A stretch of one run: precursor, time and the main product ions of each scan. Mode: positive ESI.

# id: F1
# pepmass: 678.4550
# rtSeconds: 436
• 149.060=0.064
• 337.101=0.619
• 338.106=0.153
• 365.135=1.000
• 365.267=0.064
• 366.139=0.156
• 657.503=0.061
• 674.535=0.096
• 675.529=0.085
• 676.539=0.068
END

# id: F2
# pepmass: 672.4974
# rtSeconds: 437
• 133.083=0.189
• 163.073=0.205
• 177.111=0.200
• 221.136=0.209
• 329.300=0.197
• 343.150=0.137
• 459.274=0.140
• 655.500=1.000
• 656.500=0.472
• 657.504=0.139
END

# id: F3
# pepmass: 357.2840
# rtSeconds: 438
• 105.032=0.378
• 109.101=0.094
• 135.112=0.103
• 151.147=0.092
• 163.074=1.000
• 191.172=0.092
• 247.243=0.250
• 265.251=0.502
• 266.250=0.117
• 339.287=0.431
END

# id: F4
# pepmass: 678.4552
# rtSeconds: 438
• 163.071=0.070
• 284.268=0.037
• 337.102=0.485
• 338.108=0.074
• 365.135=1.000
• 366.135=0.355
• 379.276=0.059
• 567.135=0.072
• 674.536=0.040
• 675.521=0.046
END

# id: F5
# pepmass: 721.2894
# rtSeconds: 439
• 105.032=0.739
• 111.042=0.278
• 123.045=0.210
• 177.089=1.000
• 178.093=0.492
• 365.134=0.172
• 377.191=0.213
• 378.201=0.419
• 399.176=0.144
• 717.360=0.148
END

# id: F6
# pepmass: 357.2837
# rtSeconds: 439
• 105.032=0.349
• 151.147=0.075
• 163.074=1.000
• 164.078=0.082
• 236.208=0.067
• 247.242=0.232
• 265.254=0.140
• 266.257=0.061
• 339.286=0.167
• 355.279=0.119
END

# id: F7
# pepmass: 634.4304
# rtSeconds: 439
• 105.072=0.307
• 107.044=0.333
• 147.119=0.320
• 272.053=0.360
• 333.163=0.347
• 337.103=1.000
• 338.110=0.453
• 379.731=0.333
• 550.360=0.333
• 631.403=0.440
END

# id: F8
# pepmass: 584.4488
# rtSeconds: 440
• 133.084=0.152
• 177.112=0.124
• 265.163=0.104
• 285.278=0.151
• 329.303=0.098
• 371.226=0.196
• 567.444=1.000
• 568.449=0.280
• 569.447=0.098
• 582.368=0.083
END

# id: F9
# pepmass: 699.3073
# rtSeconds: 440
• 105.032=0.153
• 163.076=0.040
• 177.089=0.683
• 178.093=0.100
• 337.103=1.000
• 338.106=0.265
• 339.109=0.062
• 377.193=0.522
• 378.200=0.063
• 577.298=0.108
END

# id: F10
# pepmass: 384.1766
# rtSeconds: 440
• 234.083=0.160
• 250.089=0.141
• 251.089=0.152
• 252.091=0.134
• 256.098=0.104
• 272.065=1.000
• 273.068=0.286
• 299.188=0.115
• 345.235=0.104
• 353.193=0.130
END

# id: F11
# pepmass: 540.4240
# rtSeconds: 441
• 133.084=0.117
• 177.110=0.108
• 221.136=0.055
• 241.250=0.043
• 285.277=0.084
• 327.198=0.173
• 329.301=0.099
• 523.419=1.000
• 524.421=0.263
• 525.426=0.076
END

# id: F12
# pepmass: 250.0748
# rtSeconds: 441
• 121.025=0.099
• 169.066=0.109
• 176.060=0.160
• 178.073=0.115
• 202.063=0.093
• 203.070=0.176
• 204.078=0.187
• 231.210=0.115
• 232.074=1.000
• 233.077=0.343
END

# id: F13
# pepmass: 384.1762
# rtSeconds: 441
• 178.964=0.700
• 203.063=0.667
• 231.021=0.700
• 244.151=0.700
• 272.064=1.000
• 299.153=0.700
• 299.184=0.733
• 337.168=0.700
• 361.223=0.733
• 382.195=0.733
END

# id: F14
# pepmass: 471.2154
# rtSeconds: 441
• 105.065=0.411
• 111.078=0.554
• 136.120=0.446
• 142.937=0.536
• 151.110=0.411
• 161.135=0.446
• 253.110=0.536
• 331.709=0.411
• 337.112=0.429
• 469.317=1.000
END

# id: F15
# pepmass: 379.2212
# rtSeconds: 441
• 203.070=0.170
• 204.078=0.314
• 232.075=0.249
• 250.085=1.000
• 251.087=0.235
• 252.086=0.114
• 337.104=0.176
• 339.207=0.085
• 350.180=0.079
• 358.183=0.085
END

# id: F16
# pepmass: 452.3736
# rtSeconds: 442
• 133.085=0.276
• 239.147=0.440
• 240.151=0.070
• 285.279=0.110
• 329.301=0.068
• 369.293=0.104
• 370.302=0.064
• 413.371=0.078
• 435.367=1.000
• 436.366=0.289
END

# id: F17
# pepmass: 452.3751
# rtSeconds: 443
• 133.084=0.234
• 177.110=0.158
• 221.134=0.044
• 239.147=0.351
• 240.150=0.057
• 285.277=0.072
• 413.376=0.053
• 435.366=1.000
• 436.369=0.305
• 437.372=0.053
END

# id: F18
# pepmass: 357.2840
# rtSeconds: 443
• 105.031=0.292
• 121.101=0.269
• 135.115=0.256
• 163.074=0.898
• 247.240=0.616
• 248.244=0.208
• 265.250=1.000
• 266.253=0.179
• 339.289=0.569
• 340.289=0.188
END

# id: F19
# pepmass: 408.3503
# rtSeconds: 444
• 127.146=0.039
• 133.083=0.208
• 134.088=0.039
• 177.109=0.123
• 195.121=0.482
• 285.276=0.092
• 286.285=0.036
• 391.340=1.000
• 392.343=0.288
• 393.348=0.046
END

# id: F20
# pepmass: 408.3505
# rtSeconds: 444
• 107.070=0.026
• 133.085=0.174
• 177.109=0.105
• 195.122=0.360
• 196.123=0.041
• 252.048=0.029
• 285.279=0.081
• 329.304=0.027
• 391.340=1.000
• 392.343=0.266
END

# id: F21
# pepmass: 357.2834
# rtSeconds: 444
• 105.033=0.513
• 118.080=0.098
• 121.100=0.117
• 163.074=1.000
• 247.239=0.236
• 248.242=0.101
• 265.250=0.247
• 266.250=0.089
• 339.290=0.201
• 355.281=0.190
END

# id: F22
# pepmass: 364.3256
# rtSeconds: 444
• 108.040=0.062
• 111.116=0.057
• 127.159=0.064
• 133.084=0.389
• 151.095=0.846
• 163.072=0.059
• 285.274=0.090
• 325.197=0.102
• 347.313=1.000
• 348.317=0.175
END

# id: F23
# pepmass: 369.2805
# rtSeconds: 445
• 105.036=0.253
• 160.115=0.316
• 245.155=0.304
• 277.239=0.278
• 325.292=0.316
• 343.199=0.304
• 366.406=0.278
• 367.140=0.671
• 367.275=1.000
• 367.329=0.342
END

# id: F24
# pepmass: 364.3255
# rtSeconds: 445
• 105.033=0.185
• 133.084=0.265
• 141.159=0.265
• 151.094=1.000
• 243.098=0.278
• 327.290=0.225
• 328.291=0.258
• 345.301=0.199
• 347.314=0.848
• 348.317=0.364
END

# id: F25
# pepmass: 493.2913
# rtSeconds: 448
• 135.082=0.105
• 189.038=0.105
• 211.085=0.093
• 218.112=0.089
• 222.222=0.089
• 393.346=0.152
• 413.320=1.000
• 414.324=0.288
• 491.318=0.101
• 491.355=0.136
END

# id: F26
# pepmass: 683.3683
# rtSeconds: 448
• 184.074=0.138
• 189.106=0.188
• 222.124=0.133
• 337.103=1.000
• 338.104=0.370
• 365.137=0.580
• 366.138=0.696
• 367.137=0.188
• 413.177=0.144
• 522.360=0.138
END

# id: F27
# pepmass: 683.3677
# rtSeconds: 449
• 334.158=0.208
• 337.101=0.914
• 338.106=0.815
• 339.107=0.208
• 365.132=1.000
• 366.137=0.983
• 379.229=0.197
• 434.207=0.335
• 445.318=0.231
• 681.473=0.220
END

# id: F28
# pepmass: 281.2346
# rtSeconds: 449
• 119.086=0.298
• 133.101=0.384
• 147.116=0.261
• 161.130=0.426
• 163.148=0.293
• 165.124=0.267
• 175.145=0.352
• 245.225=1.000
• 263.236=0.545
• 264.239=0.398
END

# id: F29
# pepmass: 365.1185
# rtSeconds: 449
• 156.172=0.757
• 166.097=0.757
• 171.092=0.727
• 225.256=0.727
• 243.096=1.000
• 325.204=0.757
• 337.204=1.000
• 343.167=0.879
• 363.213=0.757
• 363.285=1.000
END

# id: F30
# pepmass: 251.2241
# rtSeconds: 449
• 97.100=0.456
• 121.099=0.666
• 123.116=0.438
• 125.093=0.403
• 135.115=0.702
• 136.120=0.456
• 139.147=0.491
• 141.115=0.403
• 152.063=0.772
• 233.223=1.000
END

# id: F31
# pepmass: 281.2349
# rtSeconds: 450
• 109.101=0.307
• 121.100=0.273
• 123.114=0.236
• 133.099=0.292
• 147.115=0.346
• 175.145=0.234
• 179.141=0.243
• 221.225=0.232
• 245.225=1.000
• 263.234=0.854
END

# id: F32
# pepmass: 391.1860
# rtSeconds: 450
• 152.063=0.086
• 183.075=0.099
• 195.121=0.125
• 233.035=0.141
• 250.010=0.068
• 251.045=1.000
• 252.048=0.144
• 253.051=0.102
• 325.207=0.084
• 339.265=0.076
END

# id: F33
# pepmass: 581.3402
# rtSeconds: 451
• 109.101=0.971
• 197.015=0.714
• 239.227=0.857
• 273.136=0.743
• 281.248=1.000
• 309.277=0.743
• 337.105=0.914
• 366.137=0.714
• 457.344=0.943
• 579.421=0.686
END

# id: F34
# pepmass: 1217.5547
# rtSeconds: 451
• 201.114=1.000
• 377.193=0.716
• 559.284=0.552
• 695.359=0.552
• 799.380=0.522
• 841.415=0.582
• 895.457=0.597
• 945.462=0.881
• 1213.656=0.612
• 1215.651=0.612
END

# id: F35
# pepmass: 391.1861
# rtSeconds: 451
• 134.999=0.076
• 185.006=0.085
• 211.169=0.082
• 223.133=0.082
• 250.967=0.085
• 251.045=1.000
• 252.049=0.180
• 255.160=0.082
• 269.056=0.098
• 377.317=0.193
END

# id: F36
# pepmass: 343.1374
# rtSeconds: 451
• 98.976=0.062
• 105.032=0.447
• 112.118=0.062
• 157.090=0.059
• 163.073=1.000
• 164.077=0.129
• 188.066=0.062
• 280.228=0.059
• 301.148=0.065
• 341.315=0.062
END

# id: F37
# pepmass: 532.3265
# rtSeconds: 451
• 133.089=0.125
• 309.275=0.859
• 310.283=0.107
• 435.365=1.000
• 436.372=0.207
• 437.366=0.179
• 452.393=0.198
• 453.400=0.129
• 497.339=0.094
• 525.373=0.154
END

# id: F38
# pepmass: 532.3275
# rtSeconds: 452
• 133.087=0.135
• 150.096=0.072
• 166.092=0.074
• 309.274=0.399
• 321.238=0.074
• 386.776=0.084
• 435.364=1.000
• 436.370=0.187
• 452.391=0.274
• 453.397=0.107
END

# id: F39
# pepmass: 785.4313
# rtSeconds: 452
• 137.131=0.209
• 182.127=0.194
• 293.159=0.225
• 313.309=0.186
• 397.278=0.240
• 473.199=1.000
• 473.261=0.194
• 474.203=0.325
• 475.210=0.225
• 529.229=0.302
END

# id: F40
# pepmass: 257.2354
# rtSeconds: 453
• 109.102=0.441
• 117.089=0.478
• 135.119=0.747
• 139.110=0.793
• 153.127=0.468
• 159.137=0.586
• 163.072=1.000
• 187.165=0.603
• 219.208=0.505
• 237.218=0.576
END

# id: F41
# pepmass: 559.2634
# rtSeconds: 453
• 95.048=0.510
• 142.934=0.979
• 309.279=0.633
• 327.147=0.755
• 456.331=1.000
• 479.331=0.694
• 507.352=0.510
• 539.394=0.571
• 551.445=0.633
• 556.379=0.674
END

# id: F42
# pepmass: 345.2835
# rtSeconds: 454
• 105.031=0.665
• 135.080=0.081
• 163.075=1.000
• 164.076=0.234
• 234.229=0.102
• 253.249=0.112
• 280.228=0.102
• 311.223=0.085
• 326.275=0.142
• 327.289=0.136
END

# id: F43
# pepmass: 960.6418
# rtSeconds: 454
• 97.063=0.057
• 111.118=0.051
• 128.061=0.057
• 304.125=0.057
• 309.276=1.000
• 310.280=0.221
• 311.280=0.062
• 365.137=0.074
• 377.734=0.053
• 943.647=0.072
END

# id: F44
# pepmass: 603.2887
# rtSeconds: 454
• 132.102=0.135
• 142.932=0.135
• 239.083=0.293
• 365.131=1.000
• 366.140=0.158
• 424.243=0.146
• 483.368=0.462
• 523.351=0.158
• 524.454=0.164
• 567.418=0.158
END

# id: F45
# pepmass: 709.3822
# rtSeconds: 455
• 126.024=0.035
• 161.135=0.035
• 164.073=0.035
• 256.843=0.036
• 351.248=0.036
• 365.132=1.000
• 366.135=0.288
• 367.136=0.050
• 707.431=0.056
• 707.489=0.047
END

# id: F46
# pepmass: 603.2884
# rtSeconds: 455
• 147.044=0.193
• 243.119=0.235
• 261.108=0.199
• 303.226=0.199
• 344.157=0.211
• 365.131=1.000
• 366.137=0.572
• 405.295=0.181
• 483.361=0.368
• 484.355=0.199
END

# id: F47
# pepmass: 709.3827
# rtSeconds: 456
• 165.083=0.032
• 327.245=0.033
• 337.106=0.038
• 365.133=1.000
• 365.216=0.032
• 366.136=0.320
• 367.137=0.065
• 670.426=0.038
• 707.425=0.043
• 707.459=0.036
END

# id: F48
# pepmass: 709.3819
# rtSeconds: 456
• 243.106=0.032
• 281.239=0.047
• 337.100=0.040
• 365.134=1.000
• 366.136=0.394
• 367.138=0.070
• 384.137=0.024
• 398.270=0.028
• 693.190=0.024
• 707.463=0.026
END

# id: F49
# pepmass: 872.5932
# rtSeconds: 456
• 173.082=0.073
• 221.143=0.086
• 309.276=1.000
• 310.284=0.375
• 312.283=0.060
• 355.187=0.060
• 366.156=0.060
• 410.080=0.063
• 855.600=0.108
• 856.602=0.068
END

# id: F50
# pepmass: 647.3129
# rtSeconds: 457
• 105.066=0.159
• 142.937=0.217
• 149.057=0.287
• 265.102=0.267
• 315.122=0.217
• 337.101=1.000
• 338.107=0.185
• 365.132=0.217
• 527.388=0.592
• 528.390=0.236
END

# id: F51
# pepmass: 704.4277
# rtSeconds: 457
• 111.042=0.099
• 163.075=0.125
• 281.246=0.206
• 365.134=1.000
• 366.136=0.237
• 433.204=0.122
• 453.321=0.112
• 559.380=0.144
• 669.420=0.177
• 687.424=0.121
END

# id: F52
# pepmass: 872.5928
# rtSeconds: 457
• 177.109=0.084
• 309.277=1.000
• 310.279=0.161
• 337.107=0.065
• 365.130=0.203
• 483.349=0.072
• 529.352=0.065
• 665.304=0.063
• 855.598=0.124
• 856.598=0.133
END

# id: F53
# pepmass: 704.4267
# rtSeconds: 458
• 105.032=0.110
• 163.074=0.152
• 281.243=0.146
• 343.150=0.106
• 343.278=0.089
• 365.133=1.000
• 366.137=0.213
• 433.207=0.077
• 559.376=0.085
• 669.413=0.136
END

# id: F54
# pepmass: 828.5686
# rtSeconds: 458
• 123.116=0.062
• 149.031=0.058
• 173.152=0.065
• 209.137=0.060
• 309.276=1.000
• 310.282=0.300
• 311.287=0.075
• 811.570=0.228
• 812.579=0.142
• 825.954=0.065
END

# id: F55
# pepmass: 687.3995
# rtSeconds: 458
• 163.072=0.114
• 217.103=0.158
• 301.255=0.114
• 337.098=0.106
• 433.202=0.173
• 453.312=0.093
• 571.414=0.238
• 589.426=1.000
• 590.433=0.305
• 591.437=0.233
END

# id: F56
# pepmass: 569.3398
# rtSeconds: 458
• 97.102=0.500
• 135.113=0.540
• 188.918=0.560
• 229.154=0.540
• 249.184=0.740
• 411.205=0.560
• 512.871=0.620
• 551.516=1.000
• 552.524=0.660
• 567.365=0.660
END

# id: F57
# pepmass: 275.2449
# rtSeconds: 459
• 103.072=0.049
• 125.096=0.039
• 135.115=0.041
• 149.128=0.048
• 159.136=0.040
• 173.150=0.062
• 187.169=0.033
• 257.246=1.000
• 258.251=0.183
• 259.256=0.038
END

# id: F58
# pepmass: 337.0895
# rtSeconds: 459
• 125.130=0.087
• 129.065=0.098
• 139.861=0.091
• 185.193=0.091
• 239.234=0.484
• 257.246=1.000
• 258.242=0.116
• 296.306=0.091
• 313.202=0.109
• 321.314=0.156
END

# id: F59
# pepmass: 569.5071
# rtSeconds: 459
• 113.074=0.496
• 239.236=1.000
• 301.209=0.233
• 313.274=0.256
• 331.213=0.465
• 551.389=0.264
• 551.432=0.302
• 551.524=0.543
• 552.526=0.465
• 567.371=0.256
END

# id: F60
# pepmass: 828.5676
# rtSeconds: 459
• 173.154=0.267
• 231.198=0.177
• 301.208=0.293
• 302.216=0.203
• 309.276=1.000
• 310.279=0.198
• 311.280=0.159
• 365.126=0.155
• 414.436=0.168
• 812.551=0.181
END

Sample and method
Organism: Homo sapiens
Instrument: maXis
Preparation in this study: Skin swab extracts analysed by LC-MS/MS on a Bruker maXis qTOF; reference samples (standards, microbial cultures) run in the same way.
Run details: material: skin swab
Project: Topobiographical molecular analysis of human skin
